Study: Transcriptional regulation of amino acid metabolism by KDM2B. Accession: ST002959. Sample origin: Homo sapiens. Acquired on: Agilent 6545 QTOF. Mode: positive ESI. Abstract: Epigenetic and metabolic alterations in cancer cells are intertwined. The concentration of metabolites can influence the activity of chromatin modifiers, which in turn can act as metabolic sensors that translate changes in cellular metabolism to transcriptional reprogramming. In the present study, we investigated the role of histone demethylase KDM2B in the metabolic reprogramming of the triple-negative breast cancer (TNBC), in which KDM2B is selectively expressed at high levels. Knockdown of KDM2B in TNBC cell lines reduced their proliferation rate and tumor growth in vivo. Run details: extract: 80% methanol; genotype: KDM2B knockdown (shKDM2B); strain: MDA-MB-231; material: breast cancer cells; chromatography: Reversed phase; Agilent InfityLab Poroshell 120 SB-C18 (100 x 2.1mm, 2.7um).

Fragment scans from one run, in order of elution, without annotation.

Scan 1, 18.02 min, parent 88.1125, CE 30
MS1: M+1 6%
53.0394: 1%, 55.0551: 25%, 56.0586: 3%, 58.0659: 1%, 59.0501: 1%,
60.0817: 2%, 69.0706: 1%, 70.0661: 15%, 72.9987: 2%, 88.1130: 100%

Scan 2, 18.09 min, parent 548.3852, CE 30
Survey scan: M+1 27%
57.0709: 5%, 59.0502: 7%, 70.0267: 4%, 74.0970: 100%, 88.0761: 2%,
109.1013: 2%, 184.0744: 2%, 363.2747: 8%, 379.2917: 3%, 419.3406: 4%,
435.3567: 3%, 437.1110: 3%, 493.1770: 6%

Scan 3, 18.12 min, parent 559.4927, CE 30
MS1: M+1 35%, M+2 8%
122.9918: 2%, 138.9873: 5%, 141.0028: 4%, 156.9978: 24%, 171.0141: 3%,
172.9930: 4%, 181.0707: 12%, 197.0651: 10%, 237.1346: 9%, 253.1289: 3%,
375.2736: 7%, 377.2887: 100%, 378.2916: 15%, 391.3046: 9%, 393.2858: 5%,
415.3431: 3%, 431.3333: 4%, 433.3556: 81%, 434.3581: 15%, 447.3685: 2%,
449.3490: 3%, 489.4171: 14%, 490.4140: 2%

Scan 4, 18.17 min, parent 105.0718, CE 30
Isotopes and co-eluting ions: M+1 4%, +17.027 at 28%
53.0394: 3%, 58.0659: 7%, 59.0734: 3%, 60.0818: 100%, 61.0848: 6%,
72.0497: 4%, 73.0461: 60%, 90.0596: 5%, 91.0568: 96%

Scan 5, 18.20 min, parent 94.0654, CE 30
53.0397: 2%, 61.0292: 2%, 67.0551: 3%, 91.0551: 3%, 94.0656: 100%

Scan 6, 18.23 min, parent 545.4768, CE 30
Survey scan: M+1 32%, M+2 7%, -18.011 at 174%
57.0708: 4%, 69.9167: 9%, 71.0862: 4%, 74.0970: 5%, 83.0861: 3%,
85.1024: 4%, 88.0761: 5%, 97.0662: 2%, 109.1013: 4%, 122.9935: 2%,
138.9883: 6%, 141.0038: 5%, 156.9989: 27%, 171.0133: 3%, 172.9946: 3%,
179.0559: 2%, 181.0703: 12%, 197.0674: 6%, 235.1178: 3%, 237.1344: 8%,
253.1293: 4%, 363.2760: 8%, 375.2744: 6%, 377.2890: 100%, 378.2936: 11%,
391.3062: 9%, 393.2872: 4%, 415.3451: 3%, 431.3440: 5%, 433.3564: 73%,
434.3597: 12%, 447.3685: 3%, 449.3494: 2%, 489.4196: 11%, 490.4153: 3%,
527.3949: 3%

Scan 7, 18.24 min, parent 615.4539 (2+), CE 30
85.1017: 11%, 85.9259: 4%, 87.0450: 15%, 89.0603: 100%, 94.3787: 4%,
95.0862: 7%, 97.1016: 8%, 102.0678: 7%, 109.1013: 8%, 111.1175: 6%,
123.1178: 4%, 124.0809: 4%, 125.1323: 5%, 131.0709: 4%, 133.0862: 90%,
134.0895: 5%, 151.1488: 6%, 155.0984: 4%, 157.0607: 4%, 163.1483: 3%,
177.1125: 24%, 178.1166: 4%, 246.9757: 7%, 265.1123: 5%, 313.2722: 5%,
341.3080: 8%, 347.2805: 18%, 403.3443: 6%, 407.2445: 5%, 419.3401: 20%,
420.3433: 4%, 463.3080: 4%, 475.4007: 4%, 541.4666: 5%, 572.5471: 4%,
580.5430: 5%

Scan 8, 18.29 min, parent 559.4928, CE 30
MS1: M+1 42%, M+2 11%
122.9923: 2%, 138.9881: 5%, 141.0039: 5%, 156.9991: 23%, 171.0134: 3%,
172.9927: 4%, 181.0703: 11%, 197.0672: 9%, 237.1342: 9%, 253.1294: 3%,
375.2727: 7%, 377.2888: 100%, 378.2915: 15%, 391.3048: 9%, 393.2862: 5%,
415.3425: 3%, 431.3336: 4%, 433.3558: 81%, 434.3586: 13%, 449.3502: 3%,
489.4174: 13%, 490.4156: 2%, 545.4815: 2%

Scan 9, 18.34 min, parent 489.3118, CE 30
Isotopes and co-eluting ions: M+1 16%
57.0709: 10%, 69.0706: 3%, 95.0862: 2%, 97.1016: 2%, 156.9991: 3%,
265.0632: 5%, 275.1619: 2%, 321.1265: 40%, 322.1277: 4%, 377.1851: 100%,
377.2889: 4%, 378.1929: 13%, 433.2550: 6%, 433.3563: 2%

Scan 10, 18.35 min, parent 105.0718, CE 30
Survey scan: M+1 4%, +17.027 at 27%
58.0659: 9%, 60.0817: 92%, 73.0461: 63%, 90.0604: 7%, 91.0567: 100%

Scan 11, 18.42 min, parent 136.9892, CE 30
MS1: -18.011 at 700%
58.4344: 39%, 71.4279: 81%, 81.3865: 42%, 108.9598: 100%

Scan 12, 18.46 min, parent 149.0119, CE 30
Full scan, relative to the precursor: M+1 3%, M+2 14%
64.9182: 15%, 71.8662: 28%, 75.7265: 17%, 84.9604: 100%
